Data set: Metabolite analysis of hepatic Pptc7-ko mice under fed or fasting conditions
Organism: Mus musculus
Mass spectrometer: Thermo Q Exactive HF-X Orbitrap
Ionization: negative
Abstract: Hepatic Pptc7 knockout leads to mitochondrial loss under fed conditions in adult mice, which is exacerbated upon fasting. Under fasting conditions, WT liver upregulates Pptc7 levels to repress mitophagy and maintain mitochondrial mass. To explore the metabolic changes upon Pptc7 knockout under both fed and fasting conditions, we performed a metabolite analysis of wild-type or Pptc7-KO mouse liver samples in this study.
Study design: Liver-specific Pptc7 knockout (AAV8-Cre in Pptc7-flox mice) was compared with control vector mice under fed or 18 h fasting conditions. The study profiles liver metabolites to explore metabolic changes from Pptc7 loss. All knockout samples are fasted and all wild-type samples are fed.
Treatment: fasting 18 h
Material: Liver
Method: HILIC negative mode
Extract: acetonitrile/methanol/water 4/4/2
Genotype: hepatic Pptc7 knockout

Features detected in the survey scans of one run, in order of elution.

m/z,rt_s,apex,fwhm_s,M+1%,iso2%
155.036,1166,9.0e5,13,-,-
172.998,1166,6.8e5,27,-,-
95.979,1169,1.5e6,45,-,-
120.037,1174,1.1e6,10,-,-
130.956,1174,9.9e5,391,-,-
232.693,1174,7.0e5,5,-,-
140.985,1175,1.3e6,9,-,-
88.987,1175,1.3e6,40,-,-
76.969,1178,9.0e5,17,-,-
154.966,1178,8.6e5,11,-,-
136.935,1178,5.9e5,22,-,-
84.950,1181,1.4e6,60,-,-
103.039,1182,1.4e6,134,-,-
120.037,1182,9.5e5,4,-,-
88.987,1184,1.3e6,10,-,-
140.985,1186,1.4e6,7,-,-
155.125,1191,1.3e6,4,-,-
173.103,1191,1.1e6,4,-,-
141.124,1191,6.7e5,4,-,-
120.037,1194,1.1e6,16,-,-
76.969,1194,9.3e5,21,-,-
172.916,1194,6.3e5,25,-,-
99.006,1195,8.4e5,3,-,-
136.990,1197,2.4e6,41,-,-
99.005,1197,1.0e6,25,-,-
74.024,1197,7.1e5,88,-,-
88.039,1197,6.5e5,51,-,-
140.985,1199,1.3e6,14,-,-
154.966,1199,8.9e5,19,-,-
120.037,1200,9.6e5,3,-,-
155.125,1202,1.1e6,9,-,-
173.103,1202,7.7e5,12,-,-
134.046,1203,1.4e6,15,-,-
136.990,1204,2.3e6,10,-,-
155.128,1205,6.5e5,3,-,-
120.037,1206,1.2e6,5,-,-
140.985,1211,1.3e6,5,-,-
88.987,1212,1.4e6,25,-,-
154.966,1212,7.8e5,6,-,-
124.006,1213,1.1e6,28,-,-
134.046,1213,1.5e6,9,-,-
155.036,1214,8.4e5,43,-,-
172.999,1214,6.2e5,52,-,-
76.969,1216,9.5e5,9,-,-
140.985,1219,1.3e6,4,-,-
172.809,1219,7.3e5,3,-,-
154.876,1220,9.9e5,4,-,-
99.006,1220,6.1e5,2,-,-
120.037,1221,1.0e6,3,-,-
95.979,1225,1.4e6,70,-,-
140.985,1226,1.3e6,4,-,-
155.127,1226,9.5e5,3,-,-
154.967,1227,7.4e5,4,-,-
155.125,1231,7.4e5,3,-,-
140.985,1232,1.3e6,5,-,-
120.037,1232,1.0e6,3,-,-
76.969,1234,9.2e5,14,-,-
173.000,1234,6.3e5,8,-,-
120.037,1234,1.0e6,8,-,-
140.985,1235,1.2e6,5,-,-
172.809,1235,8.3e5,6,-,-
87.008,1237,6.5e5,86,-,-
88.987,1237,1.5e6,31,-,-
76.969,1238,8.2e5,4,-,-
84.950,1239,1.2e6,5,-,-
155.036,1239,8.5e5,27,-,-
148.969,1239,6.4e5,164,-,-
74.024,1240,6.0e5,61,-,-
154.876,1244,2.0e6,2,-,-
172.810,1244,1.3e6,2,-,-
140.907,1244,1.0e6,2,-,-
143.020,1244,8.2e5,138,-,-
155.128,1244,7.6e5,3,-,-
173.103,1244,7.5e5,2,-,-
232.694,1244,7.4e5,2,-,-
128.034,1244,6.8e5,53,-,-
155.124,1245,1.1e6,2,-,-
88.039,1245,6.9e5,77,-,-
140.985,1246,1.3e6,7,-,-
155.038,1246,7.0e5,6,-,-
254.961,1246,3.8e6,558,-,-
120.037,1246,1.1e6,3,-,-
101.023,1246,7.1e5,137,-,-
154.965,1247,8.5e5,7,-,-
140.985,1247,1.5e6,3,-,-
120.037,1248,9.6e5,5,-,-
134.046,1249,1.9e6,49,-,-
154.875,1250,1.2e6,3,-,-
155.125,1250,1.2e6,3,-,-
173.103,1250,7.8e5,4,-,-
141.123,1250,6.3e5,4,-,-
140.985,1251,1.4e6,29,-,-
112.051,1251,5.9e5,25,-,-
115.039,1252,6.6e5,275,-,-
173.103,1255,1.0e6,6,-,-
141.124,1255,7.8e5,6,-,-
136.990,1257,2.3e6,50,-,-
171.102,1259,7.5e5,327,-,-
154.876,1261,1.5e6,5,-,-
172.809,1261,1.0e6,5,-,-
140.907,1261,7.9e5,5,-,-
232.694,1261,5.9e5,5,-,-
76.969,1261,1.1e6,34,-,-
84.950,1262,1.6e6,11,-,-
154.966,1267,8.0e5,8,-,-
124.001,1267,6.7e5,54,-,-
84.950,1270,1.5e6,18,-,-
155.035,1270,7.3e5,9,-,-
95.979,1271,1.2e6,23,-,-
123.901,1271,8.0e5,16,-,-
114.935,1273,9.6e5,19,-,-
76.969,1274,8.7e5,7,-,-
172.810,1275,1.0e6,17,-,-
173.102,1275,6.1e5,10,-,-
120.037,1277,1.0e6,6,-,-
155.128,1278,7.8e5,17,-,-
232.694,1278,6.1e5,10,-,-
154.876,1279,1.7e6,10,-,-
140.907,1279,1.2e6,10,-,-
146.850,1279,6.1e5,11,-,-
155.124,1280,1.0e6,11,-,-
141.123,1280,7.0e5,11,-,-
116.024,1280,1.3e6,247,-,-
120.037,1280,9.7e5,2,-,-
76.969,1281,7.8e5,17,-,-
114.935,1284,1.0e6,4,-,-
123.901,1284,8.7e5,27,-,-
114.935,1288,1.0e6,4,-,-
84.950,1289,1.5e6,6,-,-
136.990,1290,1.6e6,25,-,-
114.935,1291,1.2e6,4,-,-
112.051,1291,7.4e5,19,-,-
167.931,1292,1.5e6,105,-,-
84.950,1293,1.5e6,5,-,-
116.024,1294,1.4e6,4,-,-
124.001,1296,1.2e6,29,-,-
112.051,1297,8.8e5,7,-,-
120.037,1298,8.2e5,23,-,-
114.935,1298,1.2e6,7,-,-
76.969,1298,6.2e5,3,-,-
124.001,1300,1.2e6,6,-,-
112.051,1300,9.5e5,5,-,-
91.029,1301,1.3e6,135,-,-
114.935,1301,1.2e6,11,-,-
112.985,1302,1.0e6,33,-,-
155.124,1304,8.6e5,9,-,-
141.123,1304,6.5e5,9,-,-
76.969,1304,5.8e5,4,-,-
84.950,1305,1.5e6,23,-,-
124.001,1305,1.2e6,4,-,-
136.990,1312,1.2e6,6,-,-
112.051,1312,1.1e6,8,-,-
91.029,1313,1.4e6,4,-,-
101.060,1313,6.3e5,28,-,-
112.051,1314,1.2e6,51,-,-
114.935,1316,9.6e5,2,-,-
374.245,1316,1.3e6,3,21,-
158.911,1316,8.4e5,79,-,-
98.948,1317,1.8e6,10,-,-
197.963,1317,1.5e6,13,-,-
194.988,1317,8.8e5,14,-,-
100.945,1317,6.8e5,17,-,-
126.904,1318,1.1e6,67,-,-
93.008,1318,9.7e5,9,-,-
96.008,1318,8.4e5,51,-,-
140.907,1318,7.7e5,9,-,-
141.123,1318,5.8e5,5,-,-
91.029,1319,1.5e6,5,7,-
101.060,1319,8.3e5,6,-,-
116.024,1319,1.6e6,13,-,-
136.990,1319,1.1e6,4,-,-
76.969,1323,6.3e5,10,-,-
116.927,1325,3.2e6,2,-,-
317.902,1325,8.9e5,5,-,-
232.694,1325,2.4e6,3,-,-
98.948,1325,1.3e6,32,-,-
233.152,1325,1.2e6,2,-,-
93.008,1325,1.2e6,11,-,-
154.876,1325,1.2e6,3,-,-
155.124,1325,8.0e5,3,-,-
146.849,1325,7.3e5,10,-,-
311.252,1325,6.6e5,3,-,-
293.212,1325,6.4e5,4,-,-
208.934,1326,5.0e6,15,-,-
210.931,1326,2.1e6,11,-,-
286.912,1326,1.8e6,10,-,-
310.547,1326,1.4e6,3,-,-
76.969,1326,1.4e6,2,-,-
292.567,1326,1.1e6,3,-,-
513.782,1326,7.5e5,3,-,-
124.006,1326,2.5e6,3,-,-
236.918,1326,1.3e6,21,-,-
232.992,1326,1.2e6,8,-,-
288.909,1326,7.8e5,10,-,-
311.006,1326,6.4e5,8,-,-
130.956,1327,1.6e6,15,-,-
132.953,1327,6.1e5,12,-,-
174.954,1327,4.3e6,56,-,-
336.898,1328,2.9e6,21,23,16
573.805,1328,2.8e6,25,-,-
574.803,1328,2.1e6,26,33,-
155.946,1328,1.5e6,36,-,-
76.969,1328,1.4e6,2,-,-
275.879,1328,1.3e6,23,-,-
296.884,1328,1.2e6,21,-,-
590.760,1328,9.2e5,14,42,-
294.942,1329,5.7e6,28,-,-
412.824,1329,5.3e6,14,-,-
448.846,1329,3.3e6,14,29,-
436.857,1329,3.2e6,53,21,-
490.802,1329,2.5e6,13,32,28
550.769,1329,2.1e6,12,39,39
512.784,1329,1.8e6,24,-,-
393.850,1329,1.4e6,27,-,-
414.821,1329,1.4e6,13,-,-
454.814,1329,1.1e6,27,-,-
88.039,1329,8.8e5,83,-,-
394.847,1329,7.9e5,32,-,-
235.928,1329,9.6e5,21,-,-
136.935,1329,8.4e5,19,-,-
374.862,1329,7.4e5,17,-,-
232.055,1329,6.1e5,6,-,-
95.979,1330,7.4e5,17,-,-
295.895,1330,6.4e5,17,-,-
508.812,1330,5.0e6,13,38,30
452.817,1330,4.6e6,28,-,-
470.828,1330,4.4e6,27,35,26
235.921,1330,3.8e6,27,19,-
295.887,1330,3.6e6,23,-,-
434.806,1330,2.7e6,29,-,-
373.864,1330,2.4e6,15,-,-
413.824,1330,1.7e6,14,-,-
354.854,1330,1.6e6,16,19,-
496.825,1330,1.5e6,28,-,-
91.029,1330,1.2e6,8,-,-
628.746,1330,9.4e5,11,-,-
276.876,1330,9.1e5,19,-,-
156.943,1330,8.9e5,56,-,-
335.902,1330,7.4e5,12,-,-
436.804,1330,7.3e5,9,-,-
166.017,1330,6.7e5,44,-,-
292.986,1330,6.3e5,8,-,-
512.838,1331,5.5e6,28,32,29
313.897,1331,4.2e6,23,-,-
632.772,1331,1.4e6,13,42,39
530.794,1331,7.1e5,17,51,-
154.966,1331,6.9e5,15,-,-
140.985,1331,8.3e5,15,-,-
433.832,1331,6.5e5,13,-,-
494.828,1332,5.8e6,38,36,-
116.927,1332,5.1e6,11,-,-
392.851,1332,4.4e6,39,-,-
351.221,1332,2.8e6,37,-,-
196.902,1332,1.8e6,27,-,-
453.817,1332,1.6e6,26,-,-
314.894,1332,1.5e6,22,-,-
374.840,1332,1.2e6,52,29,22
435.806,1332,9.0e5,28,-,-
278.930,1332,8.6e5,19,-,-
269.248,1332,7.4e5,38,-,-
277.927,1332,6.2e5,19,-,-
257.239,1332,5.9e5,56,-,-
650.728,1332,5.8e5,16,-,-
275.930,1332,5.5e6,27,-,-
84.950,1332,3.5e6,9,-,-
135.970,1332,2.4e6,30,-,-
214.914,1332,2.2e6,32,-,-
128.034,1332,1.8e6,89,-,-
116.024,1332,1.5e6,50,-,-
279.233,1332,1.2e6,54,-,-
452.872,1332,1.1e6,50,-,-
256.869,1332,7.2e5,21,-,-
74.024,1333,7.8e5,88,-,-
84.950,1334,4.0e6,3,-,-
124.006,1334,3.9e6,26,-,-
136.990,1334,2.6e6,13,-,-
117.928,1334,7.3e5,48,-,-
115.075,1334,6.2e5,26,-,-
486.802,1334,6.1e5,23,-,-
124.001,1334,2.5e6,29,-,-
232.987,1334,1.2e6,6,-,-
310.999,1334,6.6e5,10,-,-
155.035,1334,5.9e5,21,-,-
76.969,1335,1.4e6,3,-,-
276.930,1335,1.0e6,26,-,-
232.857,1335,9.2e5,4,-,-
233.158,1335,1.6e6,4,-,-
311.263,1335,8.3e5,11,-,-
293.221,1335,7.6e5,10,-,-
155.128,1335,7.0e5,18,-,-
269.212,1335,6.7e5,58,-,-
135.970,1337,2.6e6,5,-,-
160.911,1337,8.2e5,78,-,-
429.198,1337,9.4e5,32,-,-
157.122,1337,8.9e5,52,-,-
76.969,1338,1.3e6,5,-,-
129.055,1338,6.2e5,56,-,-
85.003,1338,1.6e6,18,-,-
232.992,1339,9.9e5,11,-,-
129.091,1339,6.8e5,52,-,-
87.008,1340,1.1e6,53,-,-
199.170,1340,2.3e6,75,-,-
457.229,1340,7.9e5,25,-,-
371.922,1340,6.9e5,13,-,-
232.986,1341,8.5e5,4,-,-
253.217,1341,7.0e5,49,-,-
143.107,1341,6.7e5,32,-,-
93.008,1341,1.6e6,30,-,-
91.029,1341,1.3e6,7,-,-
379.252,1342,1.9e6,36,-,-
137.985,1342,1.5e6,44,-,-
101.060,1342,1.5e6,49,-,-
135.019,1342,5.9e5,64,-,-
84.950,1342,4.1e6,46,-,-
248.973,1342,2.7e6,48,-,-
281.248,1342,2.4e6,50,-,-
227.201,1342,1.2e6,49,-,-
73.028,1343,3.6e6,66,-,-
135.970,1343,2.8e6,10,-,-
232.694,1344,2.7e6,15,-,-
233.152,1344,2.0e6,14,14,11
154.876,1344,1.5e6,22,-,-
310.547,1344,1.4e6,22,-,-
292.567,1344,1.2e6,14,-,-
155.124,1344,1.1e6,16,-,-
311.252,1344,1.0e6,12,-,-
293.212,1344,9.0e5,14,-,-
241.217,1344,6.7e5,45,-,-
91.029,1344,1.2e6,3,-,-
91.029,1346,1.0e6,4,-,-
294.895,1347,1.4e6,7,-,-
85.003,1347,1.7e6,25,-,-
485.282,1348,1.2e6,46,-,-
146.850,1351,8.0e5,20,-,-
171.138,1351,5.9e5,44,-,-
140.907,1353,8.7e5,23,-,-
232.987,1356,6.8e5,18,-,-
141.123,1356,6.2e5,19,-,-
124.001,1356,3.7e6,16,-,-
337.236,1357,1.3e6,44,-,-
315.872,1360,6.9e5,57,-,-
365.267,1360,1.0e6,40,-,-
450.834,1360,7.2e5,58,-,-
93.008,1361,1.5e6,7,-,-
91.029,1361,1.2e6,7,-,-
116.927,1362,5.4e6,43,-,-
294.895,1365,9.3e5,7,-,-
162.981,1366,2.4e6,68,-,-
119.975,1366,6.0e5,40,-,-
136.990,1366,1.8e6,9,-,-
162.939,1367,1.2e6,53,-,-
114.935,1368,3.1e6,50,-,-
115.039,1368,5.9e5,47,-,-
332.884,1368,2.8e6,58,23,-
654.808,1368,6.6e5,29,-,-
594.787,1369,1.3e6,41,-,-
314.873,1370,2.9e6,58,-,-
374.948,1370,6.0e5,41,-,-
85.003,1371,1.4e6,3,-,-
119.946,1371,1.0e6,58,-,-
102.019,1371,7.2e5,44,-,-
91.029,1373,1.1e6,4,-,-
124.001,1374,3.6e6,15,-,-
143.020,1374,6.5e5,39,-,-
254.906,1374,1.9e6,51,-,-
336.909,1374,1.9e6,17,15,12
396.930,1374,1.6e6,14,-,-
396.876,1374,9.2e5,16,-,-
217.002,1374,6.3e5,17,-,-
387.026,1374,6.1e5,13,-,-
174.001,1374,5.9e5,16,-,-
516.810,1375,1.5e6,18,-,-
672.764,1375,5.8e5,29,-,-
116.024,1376,1.6e6,7,-,-
85.003,1376,1.5e6,6,-,-
93.008,1376,1.5e6,13,-,-
68.013,1377,1.2e6,78,-,-
254.961,1378,4.1e6,34,-,-
223.020,1378,3.5e6,34,7,-
392.905,1378,2.9e6,58,-,-
305.023,1378,2.4e6,15,-,-
414.887,1378,2.3e6,18,22,-
474.853,1378,2.3e6,29,27,-
244.897,1378,1.5e6,12,-,-
116.933,1378,1.3e6,51,-,-
316.924,1378,1.2e6,46,-,-
456.843,1378,1.2e6,18,-,-
376.890,1378,1.1e6,56,22,-
534.820,1378,1.1e6,22,-,-
123.901,1378,1.1e6,21,-,-
116.971,1378,7.8e5,31,-,-
231.943,1378,7.4e5,29,-,-
330.902,1378,7.2e5,36,-,-
209.948,1378,6.3e5,12,-,-
336.964,1378,6.0e5,13,-,-
135.970,1378,2.5e6,3,-,-
147.962,1379,5.8e5,35,-,-
